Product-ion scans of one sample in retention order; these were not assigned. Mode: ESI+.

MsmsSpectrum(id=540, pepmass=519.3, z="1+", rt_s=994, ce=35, mz=[186.1,187.2,204.1,215.1,261.2,269.1,287.2,305.2,316.2,355.1,373.2,418.3,457.3,466.3,475.4,483.3,500.8,501.5], intensity=[6.6,7.2,19.4,6.7,4.3,4.6,13.7,100.0,6.0,9.4,10.3,4.2,5.2,5.7,18.4,20.7,10.3,52.1])

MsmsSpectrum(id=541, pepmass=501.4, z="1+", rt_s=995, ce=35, mz=[147.1,199.2,227.1,242.1,257.1,258.3,275.3,355.2,373.4,388.3,465.4,466.3,482.2,482.8,483.5,484.4,492.1,492.9], intensity=[8.0,9.2,9.1,20.9,54.2,5.9,100.0,27.4,27.1,26.0,10.5,8.3,8.1,15.5,57.3,9.3,13.7,11.8])

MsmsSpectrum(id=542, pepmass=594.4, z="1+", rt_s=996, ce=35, mz=[310.2,420.4,438.3,533.4,534.4,541.4,572.0,576.4,577.4,584.9], intensity=[13.3,10.3,49.7,5.6,50.6,5.6,8.1,100.0,6.1,4.4])

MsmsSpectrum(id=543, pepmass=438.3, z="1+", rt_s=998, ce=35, mz=[211.1,310.2], intensity=[7.4,100.0])

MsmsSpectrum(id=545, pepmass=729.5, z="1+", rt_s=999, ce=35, mz=[299.4,356.4,374.3,398.3,413.4,427.4,431.3,498.4,508.5,526.4,530.4,565.5,583.5,601.4,693.5,711.5,712.7], intensity=[7.0,5.7,6.1,5.6,9.5,4.7,20.1,7.3,8.1,50.6,25.4,10.5,29.2,100.0,5.0,83.9,7.4])

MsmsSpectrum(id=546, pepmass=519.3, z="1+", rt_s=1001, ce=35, mz=[186.0,187.2,204.1,215.0,261.2,269.2,287.2,305.2,316.1,355.2,373.3,457.4,466.3,475.4,477.3,483.4,500.7,501.4], intensity=[6.2,7.1,17.8,6.9,4.1,4.8,13.4,100.0,5.3,9.9,9.3,5.2,4.8,19.1,5.2,18.3,6.6,53.7])

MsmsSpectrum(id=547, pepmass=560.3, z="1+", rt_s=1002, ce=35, mz=[241.2,275.2,286.1,301.0,312.1,368.2,369.2,386.3,390.3,396.2,414.2,498.8,499.5,500.4,524.4,525.3,541.4,542.4], intensity=[5.6,100.0,11.5,22.5,22.8,28.5,18.1,27.6,35.6,13.7,32.4,8.8,22.3,6.9,10.6,35.5,11.4,45.1])

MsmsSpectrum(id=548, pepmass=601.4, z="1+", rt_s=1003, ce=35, mz=[204.2,282.0,299.1,317.2,353.1,356.2,370.3,374.3,398.2,410.3,427.3,431.3,437.3,455.2,565.6,566.5,582.5,583.4], intensity=[19.0,9.5,34.0,13.8,29.0,17.7,47.1,18.0,31.0,16.6,27.9,100.0,28.2,16.8,11.0,29.2,14.3,57.5])

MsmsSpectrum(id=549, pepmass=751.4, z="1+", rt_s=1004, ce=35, mz=[623.5,733.5], intensity=[100.0,8.3])

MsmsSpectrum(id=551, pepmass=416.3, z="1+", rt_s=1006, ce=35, mz=[129.1,130.1,147.0,171.2,183.1,225.1,228.1,229.1,246.2,252.2,270.2,288.2,303.2,328.1,380.3,381.3,398.3], intensity=[72.8,38.5,100.0,9.9,9.7,40.0,33.4,4.3,85.0,6.9,11.2,4.9,87.5,4.4,8.8,8.2,53.9])

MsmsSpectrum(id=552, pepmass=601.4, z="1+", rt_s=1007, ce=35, mz=[204.2,285.1,299.1,317.3,353.2,356.2,370.2,374.4,398.2,410.2,427.4,431.3,437.3,455.3,565.4,566.5,582.5,583.5], intensity=[19.2,9.4,33.7,16.5,22.6,17.3,45.8,20.1,31.6,15.5,23.3,100.0,26.6,17.5,12.4,32.4,12.0,54.7])

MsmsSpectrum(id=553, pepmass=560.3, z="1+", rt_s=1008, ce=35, mz=[218.2,241.2,275.2,286.2,301.1,312.2,368.2,369.2,386.2,390.3,396.2,414.2,499.3,500.3,524.6,525.4,541.8,542.5], intensity=[5.4,5.9,100.0,10.1,23.3,21.2,30.9,18.3,34.0,33.2,14.4,32.5,31.9,7.5,11.9,31.5,19.5,34.3])

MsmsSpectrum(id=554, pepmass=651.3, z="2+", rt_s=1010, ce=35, mz=[445.1,552.3,596.6,610.8,618.7,619.5,632.5,633.4,641.8,642.7,750.6,1027.7,1155.9], intensity=[4.0,19.9,4.2,5.5,22.5,100.0,9.2,12.5,8.0,13.0,5.3,4.2,5.3])

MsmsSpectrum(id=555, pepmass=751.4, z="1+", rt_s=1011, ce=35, mz=[623.4,733.5], intensity=[100.0,10.6])

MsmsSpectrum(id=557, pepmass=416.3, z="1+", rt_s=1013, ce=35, mz=[129.1,130.1,147.1,171.0,183.1,225.1,228.1,229.2,246.2,252.2,270.1,288.2,303.3,380.3,381.3,398.3], intensity=[75.4,40.6,100.0,11.7,8.7,39.5,34.5,4.9,83.2,9.6,14.9,4.3,91.2,10.8,7.6,59.3])

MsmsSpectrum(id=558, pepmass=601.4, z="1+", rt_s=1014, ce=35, mz=[204.2,299.1,317.3,339.3,353.2,356.2,370.2,374.3,398.2,410.3,427.3,431.3,437.3,455.3,473.2,565.4,566.4,583.5], intensity=[18.0,33.6,15.4,10.1,24.5,17.6,46.0,19.0,31.2,16.0,27.1,100.0,26.9,18.8,9.0,10.5,32.6,57.9])

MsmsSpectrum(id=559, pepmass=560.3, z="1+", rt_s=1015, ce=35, mz=[240.3,241.1,275.3,286.1,301.1,312.2,368.2,369.2,386.2,390.2,396.2,414.2,499.4,500.3,524.3,525.3,541.3,542.4], intensity=[5.3,6.1,100.0,10.8,22.8,19.5,30.4,16.2,29.3,33.4,14.3,32.5,25.6,7.2,8.3,32.3,7.7,45.0])

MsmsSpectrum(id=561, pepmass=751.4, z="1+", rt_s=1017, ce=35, mz=[623.4,733.5], intensity=[100.0,10.8])

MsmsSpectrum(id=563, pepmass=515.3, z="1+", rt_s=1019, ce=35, mz=[158.1,175.1,214.2,225.0,242.1,257.1,271.2,274.2,341.1,367.2,368.2,382.2,385.4,463.3,480.4,481.4,497.6,498.5], intensity=[10.4,50.8,7.7,13.9,46.7,69.0,11.6,17.5,21.8,12.4,9.9,7.8,10.3,6.7,44.8,62.8,32.1,100.0])

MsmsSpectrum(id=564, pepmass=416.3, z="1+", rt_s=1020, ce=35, mz=[129.1,130.1,147.1,171.2,183.2,225.1,228.1,229.2,246.2,252.2,270.1,288.3,303.2,380.4,381.4,398.3], intensity=[75.6,41.6,100.0,11.6,9.0,37.6,36.9,4.1,87.7,7.3,15.6,5.1,88.3,10.2,7.8,54.5])

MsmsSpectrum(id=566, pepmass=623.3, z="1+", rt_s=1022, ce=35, mz=[495.3,558.4], intensity=[100.0,10.3])

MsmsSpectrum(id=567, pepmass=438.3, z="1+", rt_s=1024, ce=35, mz=[211.1,310.2,420.3], intensity=[8.3,100.0,4.1])

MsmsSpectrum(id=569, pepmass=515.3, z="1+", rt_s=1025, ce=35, mz=[158.1,175.1,214.1,225.1,242.1,257.2,271.2,274.2,341.2,367.2,368.2,382.3,385.2,463.2,480.5,481.4,497.6,498.5], intensity=[9.8,51.1,7.2,16.4,48.7,71.7,11.1,19.7,23.8,14.1,11.1,6.8,13.4,9.0,55.7,57.9,34.2,100.0])

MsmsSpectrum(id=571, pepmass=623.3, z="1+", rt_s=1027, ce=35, mz=[495.3,558.4], intensity=[100.0,9.2])

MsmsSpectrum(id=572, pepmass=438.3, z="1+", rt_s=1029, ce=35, mz=[211.1,310.2], intensity=[8.1,100.0])

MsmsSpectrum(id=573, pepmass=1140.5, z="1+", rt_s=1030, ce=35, mz=[1076.6,1122.6], intensity=[100.0,9.5])

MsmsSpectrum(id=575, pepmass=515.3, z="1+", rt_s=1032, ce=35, mz=[158.1,175.1,225.3,242.1,257.2,271.3,274.2,324.3,341.2,367.3,368.2,385.3,402.3,463.4,480.4,481.4,497.4,498.3], intensity=[8.8,47.2,11.4,43.7,70.6,9.9,18.3,6.9,18.3,11.4,10.4,11.4,6.7,6.6,49.6,64.0,33.9,100.0])

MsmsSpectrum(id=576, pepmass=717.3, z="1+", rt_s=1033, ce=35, mz=[232.2,681.4,699.5,700.5], intensity=[7.4,14.7,100.0,97.4])

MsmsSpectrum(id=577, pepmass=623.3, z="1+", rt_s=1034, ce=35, mz=[495.4,558.4], intensity=[100.0,11.1])

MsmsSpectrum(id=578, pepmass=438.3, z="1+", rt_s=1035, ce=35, mz=[211.0,310.2], intensity=[7.9,100.0])

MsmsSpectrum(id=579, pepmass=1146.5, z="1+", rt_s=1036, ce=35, mz=[708.5,956.6,1020.5,1066.7,1067.6,1081.6,1082.8,1083.7,1084.7,1129.5,1130.7,1131.6], intensity=[5.1,16.1,14.9,11.8,11.2,9.6,8.9,59.9,100.0,6.1,20.5,20.8])

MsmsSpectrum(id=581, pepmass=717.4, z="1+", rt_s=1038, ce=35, mz=[232.1,681.5,699.4,700.4], intensity=[6.9,14.7,97.0,100.0])

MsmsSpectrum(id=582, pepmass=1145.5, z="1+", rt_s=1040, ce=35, mz=[1081.0,1081.6,1127.6], intensity=[14.6,100.0,10.0])

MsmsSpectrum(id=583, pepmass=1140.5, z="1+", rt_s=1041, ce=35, mz=[1076.6,1122.6], intensity=[100.0,9.8])

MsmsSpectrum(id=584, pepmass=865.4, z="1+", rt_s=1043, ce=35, mz=[573.2,686.5,732.6,733.5,750.5,801.5,846.6,847.4,848.4], intensity=[5.2,5.5,4.3,6.6,11.4,100.0,4.6,10.6,4.8])

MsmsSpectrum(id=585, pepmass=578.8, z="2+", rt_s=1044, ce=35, mz=[475.4,482.3,492.6,501.3,509.7,525.3,534.3,535.2,543.2,544.3,555.9,559.8,560.5,561.2,569.1,570.0,726.2,744.2], intensity=[12.5,6.8,7.3,57.9,100.0,27.8,88.5,6.8,5.8,6.5,7.6,11.2,19.7,21.8,34.8,13.2,7.9,5.9])

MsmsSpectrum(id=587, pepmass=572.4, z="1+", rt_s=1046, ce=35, mz=[175.1,228.1,243.2,286.2,415.3,416.3,494.5,512.4,519.4,520.4,536.6,537.6,538.5,539.4,554.4,555.4,562.5,563.5], intensity=[43.6,6.3,6.1,10.3,7.3,5.9,7.4,8.5,19.3,15.6,8.5,11.9,17.9,6.3,42.3,100.0,25.9,7.2])

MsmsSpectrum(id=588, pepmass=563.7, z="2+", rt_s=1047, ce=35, mz=[262.0,275.3,377.1,475.3,509.4,523.1,531.9,532.6,545.3,546.4,554.3,555.0,622.5,635.3,750.5,865.5,866.6,980.5], intensity=[7.0,6.6,6.5,17.6,15.2,14.7,18.7,6.6,6.1,33.3,10.6,100.0,14.8,7.2,14.7,45.7,10.6,10.7])

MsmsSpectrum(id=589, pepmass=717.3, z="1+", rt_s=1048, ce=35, mz=[232.2,681.5,698.8,699.5,700.4], intensity=[6.9,15.6,7.1,89.6,100.0])

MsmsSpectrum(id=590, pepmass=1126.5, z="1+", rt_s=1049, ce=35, mz=[750.5,1044.7,1045.6,1062.6,1108.6,1109.6], intensity=[4.3,6.1,14.9,100.0,11.6,29.7])

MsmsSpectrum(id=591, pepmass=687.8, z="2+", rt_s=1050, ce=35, mz=[475.4,509.4,551.3,620.4,622.5,625.4,629.4,638.3,646.9,656.0,668.8,669.6,670.5,750.5,865.5,966.6,1101.5,1228.5], intensity=[31.5,20.2,18.2,18.0,25.9,18.9,24.3,19.9,16.0,74.5,23.7,100.0,82.6,34.9,71.0,17.1,64.8,26.1])

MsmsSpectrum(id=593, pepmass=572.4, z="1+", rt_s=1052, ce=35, mz=[175.1,271.2,286.2,415.4,494.4,509.7,512.4,519.4,520.4,536.6,537.5,538.4,539.5,553.9,554.7,555.5,562.6,563.6], intensity=[49.8,8.1,11.7,7.4,8.7,8.5,11.6,21.2,18.3,8.6,13.2,17.4,11.6,17.3,51.2,100.0,36.1,8.6])

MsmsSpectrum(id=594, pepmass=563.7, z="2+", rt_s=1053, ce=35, mz=[262.1,275.2,377.1,475.3,509.5,523.0,532.0,537.7,545.7,546.3,547.0,555.0,622.4,635.3,750.5,865.5,866.6,980.5], intensity=[7.6,6.3,6.4,17.8,16.3,13.2,17.9,6.1,14.3,17.8,6.8,100.0,14.4,7.5,13.9,45.7,7.5,10.7])

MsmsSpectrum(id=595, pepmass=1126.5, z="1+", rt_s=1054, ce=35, mz=[750.5,1044.8,1045.6,1062.5,1108.7,1109.6], intensity=[4.6,6.8,14.9,100.0,14.4,26.5])

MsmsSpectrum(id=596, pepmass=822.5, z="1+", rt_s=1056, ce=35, mz=[700.6,717.5,804.4], intensity=[19.3,100.0,7.2])

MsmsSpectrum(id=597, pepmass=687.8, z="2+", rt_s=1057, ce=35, mz=[475.3,551.3,559.5,593.1,622.3,629.6,639.5,644.5,651.4,652.3,653.5,656.1,669.4,670.4,750.4,865.6,1035.6,1101.5], intensity=[14.5,9.7,10.9,8.0,9.7,10.3,11.8,9.1,9.7,13.4,14.7,20.4,79.1,100.0,8.0,20.5,11.3,20.8])

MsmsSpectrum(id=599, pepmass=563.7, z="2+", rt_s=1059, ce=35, mz=[262.1,275.1,377.1,475.3,509.5,523.0,531.9,532.7,538.0,545.7,546.5,555.0,622.5,635.3,750.5,865.5,866.5,980.6], intensity=[7.8,6.7,5.6,16.5,13.5,12.0,17.3,5.6,4.1,12.0,20.9,100.0,12.9,5.5,12.9,41.0,9.7,8.2])

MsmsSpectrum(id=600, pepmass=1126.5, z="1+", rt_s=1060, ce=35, mz=[750.4,1044.8,1045.6,1062.6,1108.7,1109.6], intensity=[4.6,5.8,14.5,100.0,14.9,26.7])

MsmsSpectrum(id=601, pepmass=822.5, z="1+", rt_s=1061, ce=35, mz=[700.4,717.5,803.4,804.4], intensity=[23.2,100.0,7.1,9.4])

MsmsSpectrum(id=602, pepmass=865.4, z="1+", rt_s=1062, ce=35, mz=[573.4,686.5,732.5,733.5,750.4,801.5,846.5,847.4,848.4], intensity=[4.4,5.6,4.0,6.9,12.0,100.0,4.7,10.0,4.7])

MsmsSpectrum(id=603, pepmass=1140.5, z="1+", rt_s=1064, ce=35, mz=[1076.6,1122.6], intensity=[100.0,9.3])

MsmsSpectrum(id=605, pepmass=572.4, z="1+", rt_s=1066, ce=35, mz=[175.1,286.2,415.4,475.5,494.5,509.8,512.4,519.5,520.5,536.5,537.6,538.5,539.4,553.4,554.4,555.5,562.6,563.5], intensity=[42.4,9.2,5.9,6.1,7.3,9.3,11.0,18.4,15.5,10.7,13.0,15.9,13.8,6.3,47.3,100.0,48.2,10.3])

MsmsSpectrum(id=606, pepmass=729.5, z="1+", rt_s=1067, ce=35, mz=[281.1,299.2,356.4,374.5,398.3,413.5,427.3,431.3,498.5,508.4,526.4,530.5,565.5,583.4,601.4,693.5,711.5,712.6], intensity=[4.3,7.1,4.8,4.1,5.4,8.9,4.6,21.4,8.2,7.5,48.1,27.0,10.3,26.2,100.0,6.4,87.7,8.3])

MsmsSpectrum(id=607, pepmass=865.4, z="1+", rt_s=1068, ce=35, mz=[573.2,686.6,733.5,750.4,801.5,846.5,847.4,848.4], intensity=[5.7,5.6,7.7,13.9,100.0,4.1,11.7,4.8])

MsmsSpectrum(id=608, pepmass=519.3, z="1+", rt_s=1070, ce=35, mz=[186.1,187.1,204.1,215.1,287.1,305.2,316.3,355.3,373.2,457.3,475.2,477.4,483.4,484.4,500.4,501.4,509.2,510.4], intensity=[6.1,7.3,21.0,6.4,13.9,100.0,6.5,9.4,10.7,8.6,24.5,12.8,22.5,5.8,13.5,75.8,6.2,24.3])

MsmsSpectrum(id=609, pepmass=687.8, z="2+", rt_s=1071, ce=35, mz=[475.4,551.4,559.5,572.8,616.4,622.5,627.4,629.4,651.4,656.0,669.2,670.3,678.7,750.5,865.4,1101.1,1101.7,1228.5], intensity=[8.2,10.2,10.2,8.6,8.3,9.3,8.6,20.7,13.4,26.8,60.8,100.0,11.6,9.2,17.0,13.0,13.4,8.7])

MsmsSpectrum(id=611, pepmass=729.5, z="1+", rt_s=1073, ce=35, mz=[299.2,356.2,374.2,398.2,413.4,427.2,431.5,498.5,508.4,526.5,530.4,565.5,583.4,601.4,693.5,710.9,711.6,712.5], intensity=[9.4,6.3,5.4,4.5,9.4,5.1,18.8,7.0,8.6,51.2,25.2,10.0,26.0,100.0,6.0,5.9,90.1,10.2])

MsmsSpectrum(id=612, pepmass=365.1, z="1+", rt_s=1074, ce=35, mz=[157.0,220.0,248.0,256.1,329.1,330.1,347.1,348.1,356.7], intensity=[10.3,11.5,84.6,4.8,16.3,5.8,100.0,8.7,12.4])

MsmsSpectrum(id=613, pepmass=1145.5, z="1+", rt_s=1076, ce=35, mz=[686.5,750.5,1063.5,1081.0,1081.6,1126.6,1127.6], intensity=[4.1,4.2,4.6,16.1,100.0,4.1,11.9])

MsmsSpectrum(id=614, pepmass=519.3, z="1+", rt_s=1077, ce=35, mz=[186.2,204.1,215.0,287.2,305.2,355.2,373.2,457.4,466.3,475.3,477.4,483.3,484.4,500.5,501.4,502.4,509.7,510.5], intensity=[6.1,18.6,6.7,14.6,100.0,9.6,11.7,7.8,7.3,19.2,15.2,25.5,5.6,17.4,81.2,6.9,12.9,14.3])

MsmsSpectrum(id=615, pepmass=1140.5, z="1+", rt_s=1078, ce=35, mz=[1058.6,1075.6,1076.6,1122.6], intensity=[4.6,16.5,100.0,12.0])

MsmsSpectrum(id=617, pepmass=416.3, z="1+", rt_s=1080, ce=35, mz=[129.1,130.1,147.1,171.1,183.2,225.2,228.1,229.2,246.1,252.1,270.1,288.2,303.2,328.1,380.3,381.4,398.3], intensity=[75.8,42.5,100.0,9.4,9.7,35.2,35.2,4.2,86.4,7.1,16.9,5.0,85.5,4.0,9.1,6.9,60.6])

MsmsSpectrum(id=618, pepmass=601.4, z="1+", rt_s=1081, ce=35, mz=[204.1,282.1,285.1,299.1,317.3,353.2,356.2,370.3,374.2,398.2,410.4,427.3,431.4,437.3,455.2,565.4,566.4,583.4], intensity=[18.2,9.1,9.7,32.1,16.1,22.3,15.9,43.7,18.8,30.3,13.0,26.7,100.0,26.4,15.3,10.2,30.4,53.7])

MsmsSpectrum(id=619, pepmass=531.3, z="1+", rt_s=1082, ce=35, mz=[200.1,201.1,218.1,254.1,272.1,296.1,314.1,322.1,331.3,339.2,340.2,357.3,367.1,385.2,418.3,495.3,496.5,513.4], intensity=[9.7,9.2,25.9,5.2,24.5,34.1,14.8,5.4,29.3,8.7,6.9,28.5,12.8,28.8,15.7,10.9,6.1,100.0])

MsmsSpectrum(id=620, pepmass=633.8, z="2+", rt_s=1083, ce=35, mz=[258.3,431.3,533.3,615.2,616.5,625.2,661.4,716.5,717.5,734.4,792.4,861.5,879.4,964.5,992.5,1120.6,1121.6,1138.8], intensity=[9.3,11.6,100.0,8.8,23.8,81.3,14.3,10.3,21.8,32.0,24.9,19.5,26.8,13.3,52.7,55.3,16.9,9.7])

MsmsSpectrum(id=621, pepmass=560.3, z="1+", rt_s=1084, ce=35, mz=[240.2,241.1,275.2,286.2,301.1,312.2,368.2,369.2,386.2,390.2,396.2,414.2,499.3,500.3,524.5,525.5,541.6,542.4], intensity=[6.2,6.0,100.0,10.3,21.3,20.8,32.4,19.7,33.8,34.1,16.7,32.7,42.1,7.4,9.8,30.5,18.2,42.4])

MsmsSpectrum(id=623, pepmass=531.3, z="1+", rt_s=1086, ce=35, mz=[200.2,201.1,218.1,272.1,296.1,314.1,322.2,331.2,339.3,340.2,357.2,367.2,385.2,418.4,478.4,495.4,496.4,513.3], intensity=[9.3,8.6,27.5,25.5,33.8,14.0,7.0,32.2,7.1,6.4,29.7,13.4,30.5,14.9,5.5,12.5,6.6,100.0])

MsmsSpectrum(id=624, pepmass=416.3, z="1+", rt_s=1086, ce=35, mz=[129.1,130.1,147.0,171.2,183.2,225.1,228.1,229.1,246.2,252.4,270.2,288.2,303.2,380.3,381.3,398.3], intensity=[73.3,42.3,100.0,10.4,8.1,35.4,36.8,4.3,89.1,6.0,12.8,5.0,78.6,10.2,8.9,57.8])

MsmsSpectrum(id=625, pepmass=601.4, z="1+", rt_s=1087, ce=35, mz=[204.1,282.1,299.1,317.3,353.3,356.2,370.2,374.4,398.2,410.2,413.3,427.3,431.3,437.3,455.4,565.6,566.5,583.5], intensity=[21.4,10.7,36.6,15.3,22.2,15.3,47.0,22.6,32.6,17.2,10.6,29.0,100.0,26.7,19.7,11.9,31.5,53.6])

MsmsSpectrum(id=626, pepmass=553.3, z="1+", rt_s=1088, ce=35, mz=[425.3], intensity=[100.0])

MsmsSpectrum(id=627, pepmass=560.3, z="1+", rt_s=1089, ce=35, mz=[275.2,286.2,301.1,312.3,368.2,369.3,386.2,390.2,396.2,414.2,475.3,499.3,500.4,524.4,525.5,541.4,542.4,550.7], intensity=[100.0,9.2,23.4,23.1,28.6,15.5,32.1,31.7,15.5,31.8,7.3,48.6,9.3,10.3,35.0,17.7,50.1,8.7])

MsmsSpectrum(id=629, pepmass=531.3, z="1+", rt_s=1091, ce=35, mz=[200.1,201.1,218.1,254.3,272.1,296.2,313.9,322.2,331.2,339.3,340.1,357.2,367.1,385.2,418.5,495.4,496.5,513.4], intensity=[9.1,9.0,25.5,4.9,24.8,36.6,20.1,6.0,30.2,6.0,6.3,27.5,12.5,27.1,16.1,11.6,6.0,100.0])

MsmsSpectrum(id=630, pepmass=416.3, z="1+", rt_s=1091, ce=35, mz=[129.1,130.1,147.1,171.0,183.1,225.0,228.2,246.2,252.2,269.6,270.2,288.2,303.2,380.3,381.3,398.4], intensity=[80.4,41.7,100.0,10.8,10.2,37.8,37.7,91.7,7.0,4.2,12.1,4.8,90.0,9.6,8.6,57.8])

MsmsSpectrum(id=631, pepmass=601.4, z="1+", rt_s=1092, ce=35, mz=[204.1,239.1,285.1,299.1,317.2,353.2,356.2,370.2,374.3,398.2,410.3,427.3,431.3,437.3,455.3,565.4,566.4,583.4], intensity=[18.8,9.2,9.7,34.5,15.3,26.2,17.4,44.6,19.8,31.2,15.9,25.7,100.0,26.0,18.2,10.0,34.9,52.2])

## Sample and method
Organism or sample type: Homo sapiens
Mass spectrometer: Thermo LTQ XL
Sample: material: sweat; method: gel loaded with 2ug_Protein; fraction: gel slice P; treatment: exercise on treadmill; chromatography: Reversed phase; Easy-Spray PepMap 50µm x 150µm, 100Å, 2µm
Title: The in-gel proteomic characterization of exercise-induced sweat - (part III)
